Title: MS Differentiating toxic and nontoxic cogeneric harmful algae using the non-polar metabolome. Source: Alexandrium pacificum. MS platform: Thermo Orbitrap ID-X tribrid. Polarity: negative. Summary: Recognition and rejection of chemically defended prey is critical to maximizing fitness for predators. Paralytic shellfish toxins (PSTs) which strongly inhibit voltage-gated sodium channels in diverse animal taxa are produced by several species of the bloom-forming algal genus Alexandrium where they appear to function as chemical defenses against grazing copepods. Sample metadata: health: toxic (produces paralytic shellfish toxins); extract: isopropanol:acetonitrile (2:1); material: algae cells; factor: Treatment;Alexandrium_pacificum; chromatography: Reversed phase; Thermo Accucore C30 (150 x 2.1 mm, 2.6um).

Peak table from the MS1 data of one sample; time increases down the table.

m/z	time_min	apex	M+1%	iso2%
693.452	2.57	4.1e5	52	-
479.411	2.57	3.7e5	38	-
729.458	2.57	1.8e5	-	-
775.455	2.57	1.7e5	-	-
830.564	2.57	1.5e5	84	-
897.504	2.57	1.4e5	-	-
613.386	2.57	1.4e5	-	-
783.437	2.57	1.3e5	64	-
564.367	2.57	1.3e5	-	-
670.440	2.57	1.2e5	-	-
610.404	2.57	9.6e4	-	-
868.507	2.58	1.5e5	-	-
1087.495	2.58	1.0e5	-	-
709.432	2.59	5.1e5	57	12
869.575	2.59	4.8e5	-	-
963.489	2.59	3.0e5	54	-
1902.038	2.59	1.8e5	144	75
1033.575	2.59	1.4e5	-	-
484.365	2.59	1.4e5	-	-
615.365	2.59	1.1e5	-	-
895.553	2.60	3.5e5	-	-
799.456	2.60	1.4e5	-	-
882.559	2.60	1.2e5	-	-
705.458	2.61	2.6e5	-	-
669.437	2.61	2.6e5	-	-
590.427	2.61	2.4e5	-	-
701.487	2.61	1.9e5	-	-
673.408	2.61	1.3e5	-	-
159.975	2.62	3.7e5	-	-
529.366	2.62	2.6e5	-	-
569.478	2.62	2.4e5	-	-
637.505	2.62	2.3e5	-	-
1162.919	2.62	2.0e5	-	-
549.454	2.62	1.9e5	-	-
755.428	2.62	1.7e5	-	-
536.441	2.62	1.6e5	-	-
707.474	2.62	1.6e5	57	-
723.578	2.62	1.5e5	-	-
739.573	2.62	1.4e5	-	-
824.515	2.62	1.3e5	-	-
